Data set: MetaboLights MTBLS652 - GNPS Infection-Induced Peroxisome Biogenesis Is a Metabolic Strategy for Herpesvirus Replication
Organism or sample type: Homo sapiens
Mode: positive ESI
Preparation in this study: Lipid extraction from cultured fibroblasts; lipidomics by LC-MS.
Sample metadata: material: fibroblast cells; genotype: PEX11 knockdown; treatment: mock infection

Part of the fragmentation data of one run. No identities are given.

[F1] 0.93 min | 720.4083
269.141,14%
343.370,5%
361.114,100%
533.084,4%
550.098,5%
584.721,6%
585.457,5%
602.276,5%
603.048,18%
608.933,57%
620.232,5%
621.124,11%
635.455,5%
641.909,8%
649.305,4%
669.944,4%
675.342,7%
685.207,10%
687.925,15%
702.102,28%
702.669,60%
703.191,26%

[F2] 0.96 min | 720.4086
227.077,7%
228.116,3%
269.123,11%
359.790,4%
361.110,100%
371.137,3%
585.165,4%
588.884,3%
602.727,8%
603.280,9%
605.772,4%
608.923,47%
620.126,3%
620.941,9%
658.180,3%
661.175,8%
675.290,3%
684.527,3%
685.250,6%
688.053,8%
702.139,21%
702.813,46%

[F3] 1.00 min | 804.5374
277.043,4%
311.065,3%
354.976,8%
372.970,5%
385.082,4%
416.887,9%
488.932,9%
573.098,3%
606.981,4%
669.219,5%
682.872,6%
686.997,13%
697.245,3%
704.978,30%
724.397,4%
725.176,6%
760.245,8%
768.547,8%
772.101,10%
777.538,4%
786.586,84%
787.188,100%

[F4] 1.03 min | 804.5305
237.169,4%
313.112,4%
323.241,4%
372.928,6%
414.957,10%
460.974,7%
489.123,19%
530.951,7%
548.777,7%
621.125,6%
637.169,4%
683.054,14%
688.083,7%
703.814,7%
704.814,20%
711.014,8%
725.053,9%
746.078,9%
769.078,8%
785.841,28%
786.550,54%
787.150,100%

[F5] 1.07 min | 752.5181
277.162,5%
353.176,4%
426.151,7%
452.911,5%
570.902,6%
615.827,8%
617.095,29%
623.153,7%
630.840,5%
633.261,5%
634.917,5%
653.457,4%
654.662,4%
667.058,7%
674.177,6%
708.134,5%
717.077,6%
720.201,7%
733.912,23%
734.456,25%
735.052,100%
740.537,12%

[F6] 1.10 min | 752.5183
235.003,10%
481.754,9%
562.208,6%
588.921,7%
613.207,7%
615.478,6%
615.998,7%
616.810,33%
617.313,30%
623.141,7%
637.033,6%
656.749,9%
662.070,6%
676.203,11%
691.248,7%
707.754,12%
715.804,10%
717.009,8%
719.782,15%
733.919,19%
734.454,19%
735.040,100%

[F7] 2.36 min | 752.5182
353.039,8%
394.248,10%
411.167,4%
573.115,9%
583.042,4%
615.375,5%
631.499,11%
638.000,4%
659.297,6%
659.967,38%
663.877,15%
671.123,6%
672.793,6%
674.333,4%
688.390,9%
690.602,10%
706.011,36%
708.291,5%
716.176,9%
727.788,5%
734.123,19%
734.926,100%

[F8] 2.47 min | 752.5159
264.875,8%
337.167,5%
364.131,8%
468.417,5%
547.083,8%
558.879,7%
597.124,7%
620.621,9%
623.000,6%
631.293,9%
647.042,18%
659.778,16%
662.250,6%
688.876,21%
706.026,62%
714.281,11%
715.000,5%
715.716,13%
720.121,7%
734.474,11%
735.046,100%
741.840,28%

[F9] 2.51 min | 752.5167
277.175,10%
392.713,5%
408.167,5%
431.034,7%
483.206,8%
514.793,6%
524.280,6%
543.049,7%
581.115,17%
603.127,9%
611.283,10%
623.379,7%
626.000,4%
633.454,7%
643.208,12%
687.333,5%
692.161,14%
693.137,21%
706.145,27%
708.750,4%
734.392,30%
735.030,100%

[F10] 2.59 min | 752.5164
275.146,10%
383.703,14%
396.948,8%
496.544,11%
520.203,8%
537.467,9%
563.878,9%
572.833,18%
594.049,33%
617.706,9%
623.031,12%
649.260,19%
682.050,11%
688.906,51%
690.903,42%
705.206,10%
705.855,68%
720.197,15%
721.282,9%
722.036,17%
734.058,77%
735.215,100%

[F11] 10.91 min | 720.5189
419.951,22%
436.955,23%
525.596,17%
539.028,14%
546.153,38%
561.706,16%
579.204,24%
590.064,36%
598.215,22%
598.870,50%
599.405,37%
599.915,26%
622.126,24%
634.699,20%
643.402,26%
673.195,20%
673.875,26%
678.009,24%
684.122,41%
701.796,49%
702.314,100%
703.028,15%

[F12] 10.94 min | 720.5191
336.042,12%
337.333,7%
418.028,13%
450.968,12%
460.917,8%
501.917,6%
510.949,17%
533.699,11%
562.227,36%
579.115,14%
584.163,22%
585.000,8%
598.990,100%
601.051,17%
602.540,9%
660.344,18%
670.583,7%
684.583,7%
685.631,12%
689.196,20%
702.058,81%
702.682,89%

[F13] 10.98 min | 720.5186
289.043,15%
317.080,16%
452.005,16%
490.371,13%
493.032,17%
525.123,13%
562.124,43%
570.051,13%
578.632,15%
597.718,14%
599.163,64%
606.462,19%
628.564,14%
643.295,18%
668.585,28%
673.772,68%
674.529,25%
678.962,18%
684.038,27%
684.861,16%
700.026,17%
701.986,100%

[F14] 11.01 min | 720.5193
322.955,7%
525.394,13%
535.417,20%
546.116,7%
548.128,8%
562.210,6%
592.710,6%
598.902,42%
600.033,13%
604.040,8%
644.587,14%
652.117,7%
655.950,7%
673.787,52%
676.036,14%
684.001,14%
684.529,22%
688.059,38%
701.612,6%
702.284,100%
703.083,6%
710.046,9%

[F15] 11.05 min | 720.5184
354.029,8%
373.790,7%
395.042,5%
409.115,9%
419.201,7%
535.131,9%
548.167,5%
558.917,5%
570.956,9%
573.442,9%
592.482,14%
598.796,33%
609.929,9%
618.833,4%
652.583,4%
657.206,7%
683.917,4%
702.214,100%
702.781,10%
703.333,5%
706.384,6%
710.207,10%

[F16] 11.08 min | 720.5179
259.874,5%
341.167,4%
389.129,5%
390.407,11%
448.367,5%
494.250,3%
555.285,7%
584.083,3%
586.033,10%
589.330,9%
592.169,12%
599.027,16%
603.210,5%
632.970,6%
652.117,4%
664.167,4%
673.944,32%
677.700,16%
678.216,6%
686.583,4%
702.281,100%
710.223,6%

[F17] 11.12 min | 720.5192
524.121,11%
546.000,13%
573.672,33%
579.699,9%
586.620,9%
598.377,9%
598.909,84%
605.982,18%
644.035,11%
651.982,16%
657.094,12%
660.783,11%
662.450,12%
673.575,35%
674.146,33%
678.530,13%
693.091,14%
698.690,9%
701.264,14%
702.135,100%
702.883,23%
703.553,10%

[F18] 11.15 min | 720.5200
266.035,5%
276.780,10%
470.119,6%
535.302,8%
562.028,25%
565.716,6%
593.208,5%
595.122,5%
597.054,6%
599.031,41%
600.546,6%
656.849,24%
673.664,16%
676.692,6%
678.038,14%
679.028,15%
682.832,10%
683.957,5%
685.532,7%
700.121,6%
702.266,100%
703.178,21%

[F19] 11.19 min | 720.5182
285.204,8%
377.250,4%
408.035,8%
475.873,7%
525.167,4%
537.371,7%
546.541,12%
562.456,7%
565.533,9%
583.977,18%
598.797,57%
610.093,16%
618.211,9%
657.552,10%
662.209,9%
673.572,22%
674.121,29%
677.250,5%
678.175,38%
694.550,8%
701.890,100%
702.604,79%

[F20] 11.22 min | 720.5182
397.135,7%
437.051,6%
452.040,6%
526.004,12%
536.797,6%
562.186,17%
563.237,12%
587.291,9%
598.826,33%
604.158,12%
606.120,8%
623.386,6%
628.959,7%
647.538,16%
651.543,6%
652.782,10%
657.715,7%
673.752,10%
685.458,7%
702.180,100%
703.024,33%
704.719,6%

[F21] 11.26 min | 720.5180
427.197,8%
546.071,20%
559.212,9%
562.117,28%
568.157,18%
575.119,13%
584.950,9%
599.024,34%
600.875,8%
603.256,17%
606.717,9%
609.617,14%
622.449,11%
644.368,9%
665.639,8%
674.149,32%
684.161,16%
685.111,16%
688.230,13%
701.526,43%
702.244,100%
703.075,13%

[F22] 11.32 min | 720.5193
430.450,11%
531.048,7%
562.041,24%
563.020,12%
568.446,8%
569.090,10%
577.792,8%
598.898,47%
606.202,11%
615.553,9%
629.700,6%
635.467,7%
656.857,8%
674.011,45%
674.547,9%
681.922,11%
683.733,10%
698.749,12%
701.672,10%
702.274,100%
703.223,15%
711.084,14%

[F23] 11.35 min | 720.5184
394.870,14%
406.296,10%
525.146,15%
545.704,21%
562.197,38%
579.884,12%
584.035,11%
587.004,21%
599.163,40%
621.163,21%
630.306,11%
645.116,10%
662.393,20%
663.545,32%
674.042,42%
688.626,10%
699.363,18%
701.473,29%
702.144,100%
702.988,24%
704.294,10%
711.284,25%

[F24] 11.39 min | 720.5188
377.790,7%
420.031,6%
449.096,9%
467.205,6%
524.956,6%
568.205,5%
574.040,12%
578.207,5%
590.117,13%
598.949,45%
600.240,21%
607.612,6%
625.241,14%
640.621,6%
641.966,5%
673.823,22%
683.903,13%
689.036,7%
692.465,6%
696.084,11%
702.156,100%
703.839,11%

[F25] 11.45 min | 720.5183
359.150,21%
381.208,16%
562.037,11%
563.662,19%
585.045,8%
586.128,7%
587.046,7%
598.820,67%
601.881,12%
614.889,8%
619.531,11%
620.633,6%
638.383,8%
647.204,10%
648.129,7%
656.867,7%
662.444,8%
673.849,21%
674.366,9%
677.960,13%
702.170,100%
703.005,21%

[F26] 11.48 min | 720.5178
330.719,6%
408.035,6%
475.876,6%
518.365,6%
525.250,5%
562.123,6%
584.091,14%
597.946,12%
598.888,33%
599.837,8%
603.263,7%
609.128,7%
634.891,8%
639.087,12%
651.613,8%
652.546,31%
657.222,24%
674.385,18%
687.702,11%
698.466,5%
701.685,12%
702.277,100%

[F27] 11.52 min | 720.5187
359.946,14%
525.223,52%
562.912,28%
576.368,20%
588.874,20%
592.368,21%
598.561,37%
599.107,100%
600.169,34%
602.796,13%
629.797,12%
642.033,22%
653.209,25%
661.300,12%
662.219,14%
673.574,18%
674.161,33%
683.759,52%
684.920,19%
700.351,24%
701.958,73%
702.502,82%

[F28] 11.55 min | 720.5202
456.221,18%
476.138,6%
494.157,14%
524.301,8%
556.636,8%
561.958,8%
570.543,10%
584.128,16%
596.874,12%
599.099,45%
636.233,11%
659.794,8%
661.407,13%
671.159,12%
673.832,23%
674.461,9%
677.832,13%
683.935,25%
698.128,10%
701.842,55%
702.363,100%
703.032,13%

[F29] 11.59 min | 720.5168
283.955,6%
340.050,4%
354.878,5%
361.046,4%
471.528,7%
475.719,5%
476.353,21%
546.158,10%
563.004,13%
599.045,37%
617.139,5%
622.949,6%
639.711,8%
644.119,5%
673.787,8%
675.123,5%
676.867,5%
683.511,19%
701.708,6%
702.227,100%
703.915,6%
710.220,7%

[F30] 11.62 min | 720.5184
252.124,4%
441.035,5%
465.282,5%
476.150,8%
494.193,10%
525.130,4%
562.103,10%
566.054,9%
571.026,5%
598.894,31%
601.205,5%
603.166,8%
621.119,5%
635.467,5%
660.108,5%
674.147,13%
674.716,6%
683.861,6%
687.973,4%
701.198,4%
702.267,100%
710.703,10%

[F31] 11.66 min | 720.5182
336.283,7%
383.805,6%
416.206,5%
424.862,7%
451.280,6%
476.157,16%
493.849,27%
524.121,10%
530.884,8%
534.200,6%
546.073,17%
562.127,37%
563.136,7%
599.086,23%
603.044,7%
620.927,20%
677.469,7%
678.043,8%
683.048,5%
701.757,32%
702.408,100%
703.082,8%

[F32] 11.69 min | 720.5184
450.788,5%
476.267,10%
482.379,6%
494.167,8%
547.120,9%
562.128,10%
586.781,5%
598.859,36%
603.045,5%
610.039,13%
638.456,5%
651.951,5%
657.178,13%
657.715,9%
663.119,5%
674.010,16%
675.167,5%
677.733,14%
682.010,6%
702.112,100%
702.789,10%
703.370,5%

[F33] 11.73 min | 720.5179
258.112,17%
414.832,22%
476.218,54%
480.199,16%
494.089,100%
524.043,10%
562.163,33%
579.298,15%
599.078,73%
616.057,15%
637.894,17%
648.948,12%
656.873,18%
662.863,14%
673.470,14%
682.453,11%
684.417,8%
691.958,19%
701.609,19%
702.153,79%
702.720,85%
703.374,25%

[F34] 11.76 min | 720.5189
433.039,11%
475.831,12%
509.217,10%
548.116,11%
562.221,19%
584.328,17%
598.173,12%
598.787,21%
600.220,9%
600.748,20%
610.218,12%
636.276,10%
657.281,10%
673.873,15%
681.860,10%
684.505,17%
685.097,25%
688.002,22%
698.946,11%
702.055,65%
702.610,100%
703.445,15%

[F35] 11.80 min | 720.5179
358.993,11%
476.367,18%
483.119,8%
494.204,13%
564.907,7%
584.031,11%
598.979,64%
610.253,13%
635.860,7%
647.964,8%
658.210,8%
660.534,8%
673.516,15%
674.052,7%
683.684,11%
684.931,28%
689.358,7%
700.004,7%
700.881,7%
701.633,34%
702.304,100%
703.120,10%

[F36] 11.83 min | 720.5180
409.368,5%
425.874,4%
449.953,3%
476.220,13%
493.837,8%
494.442,19%
509.124,4%
561.314,8%
562.244,9%
563.258,11%
567.787,3%
584.874,3%
598.929,15%
600.452,3%
619.140,4%
661.370,7%
673.596,12%
684.121,10%
687.680,7%
701.796,5%
702.351,100%
703.136,9%

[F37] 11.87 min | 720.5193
262.281,5%
266.167,4%
377.950,5%
428.787,10%
476.225,16%
494.036,30%
513.216,7%
561.959,10%
563.122,6%
584.210,6%
598.910,41%
603.148,11%
657.239,13%
662.369,7%
673.881,36%
677.417,4%
683.846,15%
689.053,8%
700.289,16%
701.626,9%
702.304,100%
707.216,10%

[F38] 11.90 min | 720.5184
415.452,7%
438.300,7%
476.148,59%
494.118,30%
548.200,6%
562.943,7%
569.628,8%
576.378,9%
584.260,12%
598.197,6%
598.754,9%
600.527,7%
630.962,8%
642.206,7%
661.261,19%
663.114,6%
673.714,9%
675.045,6%
689.367,8%
691.459,7%
691.964,6%
702.195,100%

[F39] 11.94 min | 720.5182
476.370,37%
477.787,14%
494.281,66%
525.499,21%
562.274,20%
563.544,10%
584.262,15%
598.806,33%
599.372,9%
607.868,10%
651.772,15%
662.029,11%
662.795,11%
670.959,12%
673.122,12%
673.858,59%
683.825,30%
688.613,16%
698.910,20%
701.932,100%
702.474,98%
703.206,8%

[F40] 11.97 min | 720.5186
312.108,7%
476.226,27%
484.032,11%
494.255,29%
517.714,7%
563.185,15%
568.870,7%
589.113,8%
598.978,29%
610.188,15%
652.035,7%
656.690,7%
657.312,11%
660.670,9%
675.750,10%
676.289,11%
679.081,12%
684.261,13%
685.176,14%
700.289,14%
701.983,100%
702.832,44%

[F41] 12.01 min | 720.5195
465.348,14%
476.073,53%
494.012,41%
494.537,16%
516.168,13%
563.039,14%
567.452,12%
568.357,23%
584.116,12%
590.285,10%
599.032,38%
603.526,11%
635.199,12%
656.823,12%
671.374,11%
673.762,42%
678.115,12%
684.096,30%
699.747,14%
700.295,13%
702.219,100%
703.863,18%

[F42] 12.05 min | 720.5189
296.369,6%
335.785,8%
476.190,31%
494.034,56%
524.029,8%
546.199,8%
561.263,12%
584.008,9%
598.863,47%
599.365,8%
604.701,7%
606.109,7%
615.201,8%
621.133,8%
638.797,8%
674.082,30%
675.079,9%
678.041,6%
683.719,7%
701.224,14%
702.159,100%
702.997,12%

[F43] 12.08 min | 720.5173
301.054,5%
458.536,6%
476.179,17%
491.202,6%
494.185,25%
525.252,16%
562.087,5%
570.543,6%
598.979,37%
602.702,11%
634.989,6%
638.508,10%
657.164,8%
673.954,10%
675.213,5%
681.385,6%
684.118,9%
684.870,6%
698.294,6%
701.436,7%
702.234,100%
703.300,6%

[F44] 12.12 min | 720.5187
238.870,3%
436.694,4%
476.234,29%
479.707,3%
494.183,37%
566.382,4%
596.859,5%
598.896,31%
600.537,4%
608.299,5%
610.187,12%
642.574,8%
651.855,16%
656.297,3%
663.124,4%
674.013,7%
677.851,17%
684.615,4%
685.167,7%
688.369,5%
702.177,100%
703.206,7%

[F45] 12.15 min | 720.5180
467.039,7%
476.120,26%
494.288,4%
514.083,3%
537.544,3%
545.952,5%
563.123,3%
583.932,5%
584.503,10%
598.935,28%
643.250,3%
652.026,7%
666.715,6%
673.831,24%
674.835,13%
677.864,5%
679.456,4%
684.209,5%
685.029,6%
702.195,100%
703.112,7%
712.033,6%

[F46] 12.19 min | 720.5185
442.807,8%
448.209,16%
476.185,59%
494.035,67%
522.375,6%
524.125,6%
525.343,8%
563.066,6%
564.206,7%
564.784,6%
573.987,8%
579.288,8%
590.518,12%
598.933,27%
610.111,20%
637.428,8%
652.215,9%
673.921,15%
676.756,17%
685.950,9%
702.167,100%
702.921,15%

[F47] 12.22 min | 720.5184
203.126,5%
390.118,4%
476.236,25%
493.998,29%
522.416,5%
546.408,15%
563.182,16%
567.365,4%
568.369,6%
584.724,8%
599.190,17%
620.327,6%
621.441,4%
626.025,5%
638.641,5%
652.142,7%
673.629,7%
674.869,7%
684.040,4%
701.385,4%
702.175,100%
702.991,8%

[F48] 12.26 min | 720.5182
262.955,5%
294.112,4%
438.370,6%
449.050,4%
476.247,27%
478.373,6%
494.129,52%
522.285,5%
544.040,4%
562.150,11%
563.406,7%
579.703,4%
583.992,12%
598.953,16%
663.876,4%
671.030,8%
679.218,6%
683.920,8%
688.035,11%
698.389,14%
702.297,100%
703.774,5%

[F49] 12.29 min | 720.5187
408.299,6%
476.286,41%
494.154,68%
535.388,6%
562.151,19%
568.373,5%
590.077,4%
598.988,59%
621.451,5%
625.373,6%
639.378,7%
640.294,6%
652.132,6%
656.120,5%
673.822,16%
675.215,18%
683.707,17%
684.886,6%
688.092,6%
700.820,17%
701.577,20%
702.353,100%

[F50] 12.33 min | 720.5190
204.802,5%
393.034,6%
432.909,12%
466.070,7%
473.236,11%
476.253,36%
494.224,35%
545.951,6%
562.208,12%
568.060,16%
575.284,6%
588.210,11%
597.274,6%
598.835,28%
616.876,6%
618.444,5%
632.627,7%
660.967,6%
673.914,10%
701.713,8%
702.277,100%
703.312,7%

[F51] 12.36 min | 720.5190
450.209,3%
476.148,13%
494.164,21%
562.370,6%
563.385,4%
567.120,4%
568.025,4%
590.380,6%
591.551,3%
598.698,27%
600.040,6%
601.753,4%
621.650,9%
634.552,3%
641.670,6%
673.714,12%
679.030,4%
682.630,4%
683.922,8%
691.535,4%
696.961,3%
702.188,100%

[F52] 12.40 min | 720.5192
431.450,4%
444.041,4%
450.290,5%
453.953,4%
476.025,33%
476.654,6%
494.117,33%
511.529,4%
564.391,11%
567.882,3%
591.268,6%
598.754,15%
621.125,4%
661.088,10%
672.955,6%
673.706,4%
678.138,4%
684.185,10%
687.901,10%
702.146,100%
702.958,9%
708.004,6%

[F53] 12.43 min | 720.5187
347.029,4%
476.053,55%
494.182,44%
503.566,8%
520.358,4%
550.294,3%
562.164,9%
568.284,5%
579.207,4%
581.375,6%
589.080,7%
590.812,6%
598.900,8%
620.888,5%
641.329,6%
657.282,5%
662.948,4%
674.055,7%
684.003,7%
700.300,4%
702.308,100%
710.789,4%

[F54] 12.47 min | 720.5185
476.307,34%
478.027,11%
493.840,21%
494.458,6%
523.939,14%
553.202,5%
562.086,6%
564.012,11%
587.034,6%
591.529,6%
598.916,28%
636.954,5%
651.688,9%
656.295,7%
671.281,10%
674.045,17%
676.121,5%
683.498,6%
687.793,5%
701.212,5%
702.199,100%
702.822,11%

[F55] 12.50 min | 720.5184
476.095,48%
494.297,5%
546.248,7%
562.290,5%
563.209,23%
568.364,5%
579.499,7%
584.111,4%
598.899,45%
620.781,5%
639.302,13%
642.375,5%
657.259,12%
659.034,4%
659.981,8%
661.090,9%
674.068,14%
677.303,12%
678.829,8%
701.773,24%
702.357,100%
703.444,13%

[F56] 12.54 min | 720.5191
409.051,4%
476.254,34%
494.266,24%
517.137,4%
522.447,5%
525.215,4%
567.862,4%
568.390,4%
577.113,4%
584.123,4%
599.030,43%
631.883,3%
656.508,5%
663.329,5%
673.817,12%
677.925,10%
683.714,6%
685.219,5%
688.207,4%
701.535,7%
702.263,100%
703.117,4%

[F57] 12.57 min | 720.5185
435.297,4%
457.330,8%
476.103,15%
494.117,26%
522.098,6%
547.113,4%
562.165,6%
585.290,9%
599.070,17%
629.713,4%
634.126,4%
661.342,5%
671.852,8%
673.756,18%
674.372,4%
676.359,4%
678.305,7%
678.872,6%
684.751,4%
688.182,7%
702.247,100%
703.251,9%

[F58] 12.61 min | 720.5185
339.286,3%
391.126,3%
451.219,3%
476.200,30%
494.151,31%
562.052,5%
568.349,5%
573.243,7%
599.029,28%
606.032,3%
641.033,3%
652.444,4%
660.860,6%
663.045,5%
674.389,6%
684.334,6%
689.862,4%
692.032,4%
700.286,5%
701.614,5%
702.223,100%
703.020,9%

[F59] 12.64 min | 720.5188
252.890,3%
393.942,3%
464.285,3%
465.888,6%
476.187,22%
494.207,26%
524.233,6%
531.575,5%
559.333,4%
562.171,8%
563.150,5%
568.357,3%
579.544,4%
598.778,14%
620.365,3%
640.665,4%
641.627,4%
675.866,3%
677.852,5%
682.054,3%
702.189,100%
703.379,3%

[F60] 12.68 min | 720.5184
395.291,3%
476.086,16%
494.263,22%
562.806,8%
573.784,3%
579.165,5%
584.049,3%
585.203,3%
589.082,4%
599.035,24%
608.450,2%
614.126,3%
630.052,3%
651.550,3%
657.539,2%
662.720,3%
673.672,6%
674.344,4%
678.049,11%
701.213,4%
702.183,100%
704.150,6%

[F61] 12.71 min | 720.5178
311.124,3%
386.201,4%
466.282,5%
470.863,4%
476.160,31%
494.269,31%
504.042,6%
561.977,3%
593.109,5%
598.974,32%
610.083,3%
613.960,4%
662.035,4%
663.717,4%
673.609,6%
674.900,6%
679.045,8%
682.039,4%
688.461,3%
699.858,4%
702.137,100%
702.909,11%

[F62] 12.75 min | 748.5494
346.141,9%
354.790,8%
414.915,18%
428.843,17%
432.712,8%
491.954,16%
492.919,24%
502.863,8%
508.369,8%
589.214,8%
607.496,12%
616.197,9%
626.224,24%
627.045,10%
659.041,8%
667.152,17%
701.803,11%
702.886,10%
712.640,8%
714.525,17%
729.901,45%
730.495,100%

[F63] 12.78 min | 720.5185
436.035,5%
466.374,5%
476.195,62%
493.357,5%
494.081,33%
561.929,8%
568.959,5%
584.124,4%
584.860,5%
598.922,40%
599.935,7%
605.808,4%
661.569,8%
670.864,4%
673.977,13%
676.362,5%
678.048,7%
682.046,4%
690.965,4%
697.030,4%
702.164,100%
702.957,13%
